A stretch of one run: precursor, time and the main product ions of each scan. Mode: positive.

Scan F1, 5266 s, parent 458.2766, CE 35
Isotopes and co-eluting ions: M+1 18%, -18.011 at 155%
+++ above 25% of base peak: 161.105 / 282.305 / 411.423 / 413.720 / 416.819 / 441.286 / 441.959. ++ 5-25%: 261.267 / 352.266 / 405.208 / 423.113.

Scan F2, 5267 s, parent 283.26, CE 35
+++ above 25% of base peak: 247.216 / 265.243. ++ 5-25%: 150.908 / 165.033 / 224.841 / 229.214. + below 5%: 95.035 / 115.086 / 120.985 / 125.121 / 135.021 / 171.034 / 177.113 / 182.984 / 223.091 / 240.979 / 261.280 / 266.265.

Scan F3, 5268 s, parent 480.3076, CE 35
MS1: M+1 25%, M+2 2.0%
+++ above 25% of base peak: 340.371 / 463.258. ++ 5-25%: 339.417 / 420.103 / 462.410. + below 5%: 279.310 / 308.684 / 365.196 / 423.397 / 440.132.

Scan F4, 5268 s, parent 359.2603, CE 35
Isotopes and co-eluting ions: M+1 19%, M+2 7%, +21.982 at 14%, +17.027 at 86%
+++ above 25% of base peak: 341.246. ++ 5-25%: 265.206. + below 5%: 134.997 / 172.898 / 211.251 / 232.881 / 247.225 / 259.292 / 284.925 / 315.273 / 331.223 / 342.181.

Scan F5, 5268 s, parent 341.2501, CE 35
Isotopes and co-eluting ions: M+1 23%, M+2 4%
+++ above 25% of base peak: 325.276. ++ 5-25%: 123.040 / 143.136 / 301.375. + below 5%: 108.979 / 139.129 / 160.913 / 165.034 / 170.831 / 189.167 / 192.943 / 219.265 / 223.206 / 283.135 / 307.289.

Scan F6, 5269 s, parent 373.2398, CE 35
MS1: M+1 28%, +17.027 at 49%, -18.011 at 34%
+++ above 25% of base peak: 279.234 / 355.376. ++ 5-25%: 159.072 / 173.188 / 201.052 / 202.873 / 259.090 / 264.999 / 281.221 / 283.893 / 327.338 / 339.241 / 342.249 / 356.283. + below 5%: 123.026 / 251.253 / 271.326 / 345.028.

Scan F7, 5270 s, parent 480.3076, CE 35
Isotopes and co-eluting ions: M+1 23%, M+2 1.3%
+++ above 25% of base peak: 340.396 / 463.235. ++ 5-25%: 339.348 / 462.398. + below 5%: 285.091 / 297.319 / 420.186 / 439.700 / 451.798 / 463.942.

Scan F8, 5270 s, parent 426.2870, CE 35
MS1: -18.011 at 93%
+++ above 25% of base peak: 380.166 / 390.440 / 407.970. ++ 5-25%: 139.010 / 163.063 / 173.018 / 262.978 / 272.121 / 281.240 / 285.259 / 297.220 / 332.246 / 337.390 / 341.128 / 374.027 / 385.255 / 391.227 / 394.310.

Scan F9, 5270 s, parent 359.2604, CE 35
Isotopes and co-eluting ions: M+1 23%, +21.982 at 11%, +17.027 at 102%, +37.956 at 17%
+++ above 25% of base peak: 251.219 / 341.310. ++ 5-25%: 265.278. + below 5%: 106.962 / 135.153 / 155.080 / 163.045 / 187.210 / 225.272 / 245.097 / 274.955 / 285.054 / 287.334 / 323.364 / 331.317.

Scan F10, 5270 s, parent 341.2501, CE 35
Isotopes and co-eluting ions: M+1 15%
+++ above 25% of base peak: 325.229. ++ 5-25%: 301.358 / 307.341. + below 5%: 120.930 / 125.149 / 151.179 / 175.125 / 179.121 / 193.037 / 232.221 / 243.049 / 249.077 / 255.279 / 261.102 / 288.982 / 322.983.

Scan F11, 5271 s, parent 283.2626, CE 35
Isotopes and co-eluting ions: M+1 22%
+++ above 25% of base peak: 265.285. ++ 5-25%: 109.072 / 163.169 / 191.123 / 211.126 / 225.040 / 247.254. + below 5%: 100.983 / 133.063 / 134.942 / 138.840 / 143.073 / 156.917 / 184.915 / 242.067.

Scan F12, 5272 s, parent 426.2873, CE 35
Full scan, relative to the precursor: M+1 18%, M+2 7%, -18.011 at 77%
+++ above 25% of base peak: 408.341. ++ 5-25%: 123.094 / 169.138 / 172.085 / 211.225 / 221.842 / 272.255 / 281.130 / 288.154 / 331.940 / 338.105 / 397.851 / 406.136 / 407.312 / 409.252. + below 5%: 321.332 / 380.182 / 385.088.

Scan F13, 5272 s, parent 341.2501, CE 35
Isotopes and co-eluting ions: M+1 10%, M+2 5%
+++ above 25% of base peak: 325.330. + below 5%: 144.998 / 169.108 / 170.893 / 185.073 / 215.175 / 247.168 / 249.237 / 271.010 / 296.867 / 301.118 / 302.328 / 307.199 / 307.957.

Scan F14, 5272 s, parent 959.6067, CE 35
+++ above 25% of base peak: 637.540.

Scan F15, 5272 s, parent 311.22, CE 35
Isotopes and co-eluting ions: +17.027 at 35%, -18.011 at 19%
+++ above 25% of base peak: 293.236. ++ 5-25%: 253.112 / 275.164. + below 5%: 106.894 / 112.942 / 129.110 / 133.125 / 138.875 / 159.182 / 168.837 / 175.092 / 180.961 / 184.918 / 197.153 / 211.253 / 256.792 / 263.248 / 301.952.

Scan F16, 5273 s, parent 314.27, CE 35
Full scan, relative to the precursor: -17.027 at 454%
+++ above 25% of base peak: 297.148. ++ 5-25%: 296.172. + below 5%: 126.956 / 133.077 / 171.116 / 204.073 / 237.184 / 261.025 / 264.989 / 268.214 / 277.960 / 283.051.

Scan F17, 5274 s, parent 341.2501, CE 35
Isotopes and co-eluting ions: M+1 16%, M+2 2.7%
+++ above 25% of base peak: 323.253. + below 5%: 121.109 / 130.979 / 135.085 / 137.077 / 143.124 / 156.988 / 186.920 / 205.007 / 211.078 / 223.260 / 245.186 / 246.752 / 259.196 / 263.243 / 299.301 / 305.045.

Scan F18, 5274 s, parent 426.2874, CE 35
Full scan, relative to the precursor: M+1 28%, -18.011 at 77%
+++ above 25% of base peak: 376.932 / 385.242 / 407.825. ++ 5-25%: 160.921 / 244.995 / 257.106 / 281.177 / 334.100 / 338.096 / 342.125 / 390.401 / 391.254 / 408.476.

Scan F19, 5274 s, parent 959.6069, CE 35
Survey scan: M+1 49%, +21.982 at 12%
+++ above 25% of base peak: 480.267 / 706.333. ++ 5-25%: 309.009 / 647.196 / 711.294 / 766.737.

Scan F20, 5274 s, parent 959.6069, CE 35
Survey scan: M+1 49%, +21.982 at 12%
+++ above 25% of base peak: 340.666 / 370.863 / 438.119 / 480.302 / 524.489 / 692.796 / 863.467 / 888.640 / 942.457. ++ 5-25%: 872.906.

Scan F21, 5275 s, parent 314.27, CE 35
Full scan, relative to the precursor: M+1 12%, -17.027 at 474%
+++ above 25% of base peak: 296.330 / 297.277. ++ 5-25%: 273.054 / 279.116. + below 5%: 147.140 / 170.173 / 226.263 / 269.026 / 270.062 / 278.349 / 283.172 / 305.188.

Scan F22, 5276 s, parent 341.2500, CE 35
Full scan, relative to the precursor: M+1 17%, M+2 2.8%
+++ above 25% of base peak: 323.282. + below 5%: 121.104 / 128.925 / 135.034 / 149.037 / 157.063 / 169.065 / 187.079 / 211.198 / 247.205 / 295.220 / 299.346 / 305.252.

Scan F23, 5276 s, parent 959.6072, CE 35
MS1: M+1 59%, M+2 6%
+++ above 25% of base peak: 480.291 / 897.105. ++ 5-25%: 339.413 / 462.232 / 583.480 / 727.351 / 766.107 / 808.797 / 860.721 / 940.805. + below 5%: 760.922.

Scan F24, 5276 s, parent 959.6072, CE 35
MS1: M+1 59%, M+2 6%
+++ above 25% of base peak: 480.363 / 481.035 / 481.749 / 700.228 / 704.412. ++ 5-25%: 339.301 / 697.097 / 901.419 / 942.615.

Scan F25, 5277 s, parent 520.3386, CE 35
+++ above 25% of base peak: 502.445. ++ 5-25%: 184.153 / 501.518 / 503.426. + below 5%: 374.161 / 375.461 / 477.272 / 512.029.

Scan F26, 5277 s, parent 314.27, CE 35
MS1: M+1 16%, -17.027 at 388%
+++ above 25% of base peak: 295.874 / 297.259. ++ 5-25%: 198.202 / 272.881 / 279.268 / 283.191. + below 5%: 132.988 / 149.157 / 178.849 / 242.040 / 260.911 / 273.911 / 277.934 / 280.076 / 291.017.

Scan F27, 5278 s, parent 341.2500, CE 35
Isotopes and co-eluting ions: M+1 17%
+++ above 25% of base peak: 323.339. + below 5%: 121.073 / 143.034 / 149.140 / 156.975 / 158.981 / 170.998 / 177.194 / 183.025 / 187.112 / 196.921 / 231.221 / 247.170 / 258.945 / 299.164 / 305.281.

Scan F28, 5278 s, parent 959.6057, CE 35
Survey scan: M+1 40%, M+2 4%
+++ above 25% of base peak: 340.291 / 480.263 / 481.328 / 915.424. ++ 5-25%: 695.906 / 738.461 / 847.336 / 899.418. + below 5%: 462.212 / 463.324 / 924.220 / 943.253.

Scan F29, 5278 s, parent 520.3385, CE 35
+++ above 25% of base peak: 184.075 / 502.412. + below 5%: 394.262 / 459.351 / 471.532.

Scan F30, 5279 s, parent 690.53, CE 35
+++ above 25% of base peak: 278.261 / 380.363 / 531.693 / 616.483 / 630.488 / 660.159 / 673.331. ++ 5-25%: 195.241.

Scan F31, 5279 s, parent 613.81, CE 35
+++ above 25% of base peak: 318.033 / 356.301 / 425.021 / 483.219 / 577.274 / 595.098 / 596.310. ++ 5-25%: 302.059 / 308.358 / 400.921 / 432.042 / 482.206 / 492.177 / 493.338 / 567.128 / 568.392 / 580.344 / 581.621.

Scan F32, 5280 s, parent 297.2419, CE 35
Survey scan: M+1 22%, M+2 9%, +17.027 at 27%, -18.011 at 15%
+++ above 25% of base peak: 279.160. ++ 5-25%: 183.095 / 197.037 / 211.181 / 239.120 / 243.124 / 251.086. + below 5%: 163.182 / 169.136 / 185.169 / 199.228 / 203.111 / 213.265 / 221.120 / 225.077 / 233.183 / 237.061 / 261.320.

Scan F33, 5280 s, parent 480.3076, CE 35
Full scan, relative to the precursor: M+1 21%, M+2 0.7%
+++ above 25% of base peak: 464.430. ++ 5-25%: 184.120 / 340.403 / 341.308 / 463.439. + below 5%: 420.011 / 446.544 / 462.248.

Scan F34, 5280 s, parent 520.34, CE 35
+++ above 25% of base peak: 184.049 / 502.448. + below 5%: 344.386 / 437.211 / 488.171 / 489.098 / 503.465.

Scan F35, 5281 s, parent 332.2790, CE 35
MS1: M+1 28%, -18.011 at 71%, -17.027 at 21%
+++ above 25% of base peak: 168.964 / 175.140 / 226.861 / 279.345 / 297.137 / 314.243 / 315.073. ++ 5-25%: 135.116 / 136.834 / 151.062 / 160.985 / 177.202 / 182.854 / 189.154 / 223.141 / 253.108 / 260.979 / 262.155.

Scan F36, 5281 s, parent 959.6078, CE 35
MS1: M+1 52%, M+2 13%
+++ above 25% of base peak: 463.130 / 480.539 / 481.374 / 496.013 / 521.781 / 947.113. ++ 5-25%: 575.475.

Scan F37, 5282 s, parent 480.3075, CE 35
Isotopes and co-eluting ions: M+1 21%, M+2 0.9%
+++ above 25% of base peak: 339.387 / 462.216. ++ 5-25%: 419.250. + below 5%: 308.329.

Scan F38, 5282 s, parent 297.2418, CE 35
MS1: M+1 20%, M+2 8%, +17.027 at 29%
+++ above 25% of base peak: 279.253. ++ 5-25%: 239.215 / 261.165. + below 5%: 108.895 / 147.098 / 154.925 / 176.888 / 182.878 / 197.059 / 210.988 / 213.156 / 214.968 / 221.030 / 233.267 / 237.296 / 241.064 / 243.138 / 257.255.

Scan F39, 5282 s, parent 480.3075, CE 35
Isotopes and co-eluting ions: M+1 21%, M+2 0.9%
+++ above 25% of base peak: 464.346. ++ 5-25%: 184.096 / 340.264 / 341.382 / 463.377. + below 5%: 339.315 / 421.133 / 462.463 / 465.000.

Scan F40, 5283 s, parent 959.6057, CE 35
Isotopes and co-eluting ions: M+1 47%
+++ above 25% of base peak: 340.406 / 481.377 / 482.433. ++ 5-25%: 480.057 / 557.904 / 883.693 / 943.463.

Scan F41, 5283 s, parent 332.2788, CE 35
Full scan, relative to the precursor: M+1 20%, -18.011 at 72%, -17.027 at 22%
+++ above 25% of base peak: 279.269 / 314.211 / 314.939 / 328.403. ++ 5-25%: 133.043 / 161.139 / 164.797 / 209.181 / 223.224 / 255.994 / 312.826. + below 5%: 123.831 / 177.065 / 194.966.

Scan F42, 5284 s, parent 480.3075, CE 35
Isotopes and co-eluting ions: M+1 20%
+++ above 25% of base peak: 339.350 / 462.235. ++ 5-25%: 419.256.

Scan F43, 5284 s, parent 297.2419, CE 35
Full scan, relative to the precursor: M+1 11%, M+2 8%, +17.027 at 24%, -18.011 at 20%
+++ above 25% of base peak: 279.215. ++ 5-25%: 239.127 / 261.205. + below 5%: 152.980 / 165.011 / 171.044 / 181.125 / 185.147 / 197.056 / 211.077 / 225.219 / 227.210 / 233.136 / 237.158 / 243.188 / 251.295.

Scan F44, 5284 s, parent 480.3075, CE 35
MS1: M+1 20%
+++ above 25% of base peak: 464.431. ++ 5-25%: 184.127 / 339.418 / 463.309. + below 5%: 421.174 / 462.379.

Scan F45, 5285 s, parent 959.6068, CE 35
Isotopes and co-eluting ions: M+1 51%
+++ above 25% of base peak: 463.385 / 480.464 / 482.227 / 701.481 / 880.004 / 881.816. ++ 5-25%: 389.112 / 464.339 / 481.284 / 617.507 / 813.431 / 888.775 / 912.779 / 946.852.

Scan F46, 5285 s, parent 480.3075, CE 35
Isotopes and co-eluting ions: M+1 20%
+++ above 25% of base peak: 464.458. ++ 5-25%: 184.061 / 435.262 / 462.513 / 463.462. + below 5%: 339.262 / 340.398 / 422.380.

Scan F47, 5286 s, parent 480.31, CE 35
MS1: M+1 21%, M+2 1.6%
+++ above 25% of base peak: 339.408 / 462.214. ++ 5-25%: 419.120. + below 5%: 308.475.

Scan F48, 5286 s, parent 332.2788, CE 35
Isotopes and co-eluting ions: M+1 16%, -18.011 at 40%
+++ above 25% of base peak: 227.052 / 279.286. ++ 5-25%: 111.131 / 135.077 / 155.039 / 183.193 / 191.026 / 236.950 / 238.941 / 255.311 / 260.010 / 261.153 / 282.838 / 287.157 / 297.369 / 300.708 / 314.191 / 315.073.

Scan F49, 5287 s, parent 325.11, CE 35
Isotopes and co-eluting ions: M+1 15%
+++ above 25% of base peak: 268.149 / 269.207. ++ 5-25%: 271.052 / 288.952 / 307.258. + below 5%: 128.836 / 157.109 / 162.890 / 171.807 / 207.163 / 212.170 / 217.160 / 232.928 / 240.807 / 259.261 / 282.101 / 283.324 / 305.227.

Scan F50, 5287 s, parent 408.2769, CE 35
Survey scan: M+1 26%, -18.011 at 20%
+++ above 25% of base peak: 189.146 / 245.203 / 319.069 / 347.879 / 359.090 / 373.171 / 390.137. ++ 5-25%: 146.922 / 170.962 / 187.226 / 195.176 / 243.116 / 247.280 / 341.195 / 343.315 / 349.794 / 370.021 / 391.199.

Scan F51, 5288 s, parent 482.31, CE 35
+++ above 25% of base peak: 464.458. ++ 5-25%: 183.960 / 339.297 / 340.260 / 341.368 / 463.139 / 463.803. + below 5%: 322.310 / 390.381 / 420.253 / 421.463.

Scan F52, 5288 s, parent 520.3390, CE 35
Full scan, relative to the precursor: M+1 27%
+++ above 25% of base peak: 503.525. ++ 5-25%: 184.000 / 184.998 / 457.652. + below 5%: 241.035 / 386.336 / 400.376 / 460.829 / 478.313.

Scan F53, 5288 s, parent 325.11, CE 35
+++ above 25% of base peak: 268.107 / 269.315 / 288.963. ++ 5-25%: 128.900 / 172.801 / 208.847 / 212.138 / 251.125 / 270.142 / 276.855 / 307.193. + below 5%: 163.127 / 169.217 / 177.082 / 204.080 / 217.033 / 243.191 / 246.960.

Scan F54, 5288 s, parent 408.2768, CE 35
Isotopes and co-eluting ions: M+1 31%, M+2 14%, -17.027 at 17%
+++ above 25% of base peak: 197.233 / 337.124 / 359.096 / 367.151 / 373.143 / 389.852 / 398.840 / 399.719. ++ 5-25%: 147.054 / 174.874 / 183.196 / 209.172 / 225.058 / 342.978 / 343.711 / 348.840 / 362.098 / 377.440.

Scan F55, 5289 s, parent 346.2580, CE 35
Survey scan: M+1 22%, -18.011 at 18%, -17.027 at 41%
+++ above 25% of base peak: 279.244 / 328.239. ++ 5-25%: 123.118 / 140.893 / 142.966 / 167.100 / 181.128 / 208.953 / 211.101 / 231.225 / 233.171 / 239.156 / 241.179 / 260.872 / 294.689 / 307.958 / 327.312 / 329.246.

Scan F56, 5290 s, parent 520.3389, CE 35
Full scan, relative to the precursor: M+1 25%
+++ above 25% of base peak: 503.504. ++ 5-25%: 183.990 / 460.770 / 502.881. + below 5%: 185.154 / 291.217.

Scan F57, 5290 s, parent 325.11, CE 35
+++ above 25% of base peak: 268.148 / 269.165. ++ 5-25%: 288.835 / 307.247. + below 5%: 149.188 / 162.965 / 171.219 / 193.034 / 212.035 / 213.079 / 229.043 / 247.264 / 259.113 / 263.865 / 271.141 / 279.141 / 284.247 / 287.212.

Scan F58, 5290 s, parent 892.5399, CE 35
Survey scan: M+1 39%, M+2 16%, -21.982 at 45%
+++ above 25% of base peak: 265.178 / 363.274 / 373.285 / 417.368 / 426.360 / 507.417 / 771.599 / 831.132 / 875.468. ++ 5-25%: 309.138 / 355.022 / 529.473 / 567.363 / 592.983.

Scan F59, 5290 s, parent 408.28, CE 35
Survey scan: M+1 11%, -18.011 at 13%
+++ above 25% of base peak: 390.251. ++ 5-25%: 123.064 / 127.024 / 188.028 / 213.036 / 223.811 / 224.977 / 265.177 / 272.064 / 272.996 / 281.342 / 285.308 / 323.349 / 325.275 / 355.153 / 359.148 / 367.225 / 399.321.

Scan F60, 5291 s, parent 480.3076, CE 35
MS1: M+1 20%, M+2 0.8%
+++ above 25% of base peak: 340.352 / 462.431 / 463.271. ++ 5-25%: 339.395 / 420.202.

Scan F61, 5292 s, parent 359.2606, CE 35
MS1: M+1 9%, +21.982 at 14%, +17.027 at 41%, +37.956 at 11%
+++ above 25% of base peak: 251.233 / 341.286. ++ 5-25%: 265.281. + below 5%: 121.095 / 134.996 / 179.197 / 186.891 / 219.146 / 247.257 / 318.116 / 323.248 / 324.710 / 328.241.

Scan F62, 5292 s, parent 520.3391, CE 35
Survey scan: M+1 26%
+++ above 25% of base peak: 503.379. ++ 5-25%: 184.143. + below 5%: 169.820 / 332.055 / 493.595 / 504.020.

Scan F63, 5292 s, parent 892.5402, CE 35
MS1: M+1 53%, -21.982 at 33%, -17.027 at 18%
+++ above 25% of base peak: 681.465 / 875.426. ++ 5-25%: 266.220 / 269.238 / 296.849 / 359.176 / 372.846 / 477.920 / 593.647 / 594.463 / 636.487 / 716.165 / 831.330. + below 5%: 549.229.

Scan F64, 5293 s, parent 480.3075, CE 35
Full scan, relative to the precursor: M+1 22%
+++ above 25% of base peak: 339.317 / 340.349 / 462.234 / 463.301. ++ 5-25%: 420.174. + below 5%: 266.222 / 419.090.

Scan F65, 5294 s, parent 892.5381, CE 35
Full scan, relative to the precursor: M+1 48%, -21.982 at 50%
+++ above 25% of base peak: 875.452. ++ 5-25%: 352.964 / 383.319 / 485.512 / 593.222 / 624.161 / 771.358 / 831.268 / 849.197 / 874.331. + below 5%: 283.172 / 339.284 / 349.184 / 397.395 / 399.427 / 417.130 / 603.678 / 736.293.

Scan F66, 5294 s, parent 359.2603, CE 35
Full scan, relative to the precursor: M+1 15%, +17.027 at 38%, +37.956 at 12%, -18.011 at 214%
+++ above 25% of base peak: 251.302 / 341.374. ++ 5-25%: 265.257. + below 5%: 120.914 / 201.111 / 215.259 / 233.176 / 242.076 / 247.193 / 267.150 / 284.748 / 298.945 / 315.224 / 329.827 / 340.172.

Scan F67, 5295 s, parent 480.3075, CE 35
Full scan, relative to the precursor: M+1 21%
+++ above 25% of base peak: 339.328 / 340.301 / 462.226 / 463.194. ++ 5-25%: 420.180. + below 5%: 308.350 / 309.283 / 419.174 / 463.938.

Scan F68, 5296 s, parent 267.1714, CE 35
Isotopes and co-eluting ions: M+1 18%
+++ above 25% of base peak: 210.984. ++ 5-25%: 154.868. + below 5%: 98.884 / 238.956 / 249.092.

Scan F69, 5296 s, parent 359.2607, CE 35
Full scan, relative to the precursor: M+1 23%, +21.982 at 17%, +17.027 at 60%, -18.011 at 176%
+++ above 25% of base peak: 341.303. ++ 5-25%: 247.264 / 265.329. + below 5%: 165.109 / 169.058 / 187.121 / 205.059 / 213.122 / 243.071 / 245.269 / 267.739 / 294.733.

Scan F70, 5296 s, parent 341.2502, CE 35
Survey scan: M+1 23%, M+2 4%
+++ above 25% of base peak: 325.294. ++ 5-25%: 271.221 / 301.289. + below 5%: 123.056 / 124.894 / 168.972 / 173.978 / 183.068 / 246.987 / 252.951 / 289.112 / 298.171 / 304.755 / 307.283 / 308.264 / 311.956 / 312.945 / 334.674.

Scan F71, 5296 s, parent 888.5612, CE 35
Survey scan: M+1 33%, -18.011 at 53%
+++ above 25% of base peak: 240.253 / 766.384 / 870.512. ++ 5-25%: 498.052 / 646.124 / 827.363.

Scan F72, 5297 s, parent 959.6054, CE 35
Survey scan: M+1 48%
+++ above 25% of base peak: 462.204 / 480.276. ++ 5-25%: 691.677 / 941.183. + below 5%: 418.697 / 665.346 / 720.316 / 812.665 / 923.698 / 951.487.

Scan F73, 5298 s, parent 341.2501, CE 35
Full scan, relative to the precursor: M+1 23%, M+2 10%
+++ above 25% of base peak: 325.247. ++ 5-25%: 271.088 / 307.030 / 326.208. + below 5%: 139.103 / 148.084 / 167.050 / 175.060 / 211.248 / 215.205 / 247.234 / 249.274 / 265.055 / 301.774.

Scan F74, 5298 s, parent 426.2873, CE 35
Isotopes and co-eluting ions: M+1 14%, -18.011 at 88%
+++ above 25% of base peak: 408.153 / 409.290. ++ 5-25%: 245.223 / 257.000 / 275.964 / 281.277 / 325.852 / 334.968 / 339.064 / 346.277 / 372.451 / 399.297 / 416.923. + below 5%: 199.023 / 359.367 / 389.987.

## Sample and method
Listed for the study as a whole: food metagenome, blank sample
Instrument: LTQ-FT (Thermo Fisher Scientific)
Sample: organism: food metagenome; food: Liquid milk
Title: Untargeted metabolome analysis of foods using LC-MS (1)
